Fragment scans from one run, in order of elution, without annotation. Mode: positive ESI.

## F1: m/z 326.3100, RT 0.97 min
peak_mz,Abund
95.088,24
103.075,13
111.117,8
123.116,11
133.088,8
139.111,8
149.134,9
167.182,8
219.204,8
224.073,8
247.238,10
267.162,9
267.266,19
268.272,8
285.279,100
286.276,13
291.246,8
303.291,23

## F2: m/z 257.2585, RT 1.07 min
peak_mz,Abund
97.065,28
101.060,36
103.075,100
109.104,22
111.082,28
117.091,32
125.098,30
131.106,43
139.112,25
145.125,29
149.133,22
153.126,28
159.138,40
167.139,27
173.154,47
181.159,49
215.203,25
219.214,29

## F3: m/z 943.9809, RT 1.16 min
peak_mz,Abund
294.181,7
720.011,8
873.026,7
943.988,100

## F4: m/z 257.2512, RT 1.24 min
peak_mz,Abund
103.076,100
111.081,46
113.061,40
117.090,62
121.102,31
125.094,39
134.945,24
135.117,30
153.125,26
159.141,70
167.146,24
177.983,24
181.156,24
187.167,41
188.181,24
201.185,34
213.922,26
237.220,35

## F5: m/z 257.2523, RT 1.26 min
peak_mz,Abund
89.057,23
103.075,100
109.099,22
112.085,23
117.090,43
121.102,45
133.087,22
135.119,30
135.945,22
153.127,39
163.147,33
173.157,61
177.162,33
191.163,22
192.192,24
195.176,35
201.186,41
219.213,30

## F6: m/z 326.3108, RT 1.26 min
peak_mz,Abund
109.101,21
111.118,8
123.118,13
141.168,7
151.996,7
173.160,7
187.169,6
243.243,7
249.255,7
265.259,9
267.266,15
285.280,100
286.280,27
287.994,6
299.167,8
301.110,8
303.291,34
304.286,7

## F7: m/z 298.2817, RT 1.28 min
peak_mz,Abund
97.099,5
101.060,6
109.099,9
118.097,5
123.112,5
128.987,5
136.121,6
153.128,5
165.168,5
181.205,5
187.173,5
189.022,5
239.237,21
257.247,100
258.245,19
275.258,40
276.257,14
294.949,5

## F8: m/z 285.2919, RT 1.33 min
peak_mz,Abund
97.065,32
97.098,35
103.077,100
111.121,36
121.104,29
125.099,29
147.119,30
153.130,49
167.143,35
182.975,35
183.113,32
187.162,48
195.167,30
197.130,33
233.218,43
242.865,32
243.234,51
267.208,38

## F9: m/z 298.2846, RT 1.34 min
peak_mz,Abund
95.089,6
96.090,6
107.085,6
109.101,6
118.101,6
123.116,7
125.988,6
151.148,7
159.137,8
168.150,6
207.181,6
219.206,9
239.238,20
257.246,100
258.250,34
275.256,40
276.261,9
277.270,7

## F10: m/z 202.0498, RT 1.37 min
peak_mz,Abund
104.050,100
119.058,47
131.061,89
132.080,47
132.989,53
143.993,49
145.934,93
148.979,42
158.010,47
159.087,47
166.094,44
168.008,56
175.030,47
176.972,44
181.954,47
183.105,51
187.100,47
200.202,64

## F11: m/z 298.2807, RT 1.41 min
peak_mz,Abund
97.104,5
109.103,6
111.083,6
123.119,11
140.981,5
177.165,5
185.155,7
219.207,5
238.227,5
239.236,20
240.245,6
255.029,6
257.247,100
258.253,32
263.141,5
275.259,37
276.258,13
289.271,7

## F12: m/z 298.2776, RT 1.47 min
peak_mz,Abund
95.085,19
103.077,6
121.101,10
125.099,7
131.104,8
140.161,6
159.137,11
173.151,6
181.124,6
239.236,31
240.239,10
256.813,6
257.247,100
258.251,26
263.280,6
267.000,6
275.260,57
276.264,15

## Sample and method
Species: Homo sapiens
Instrument: maXis
Preparation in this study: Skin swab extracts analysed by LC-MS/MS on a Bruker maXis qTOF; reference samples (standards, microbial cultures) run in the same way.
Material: skin swab
Data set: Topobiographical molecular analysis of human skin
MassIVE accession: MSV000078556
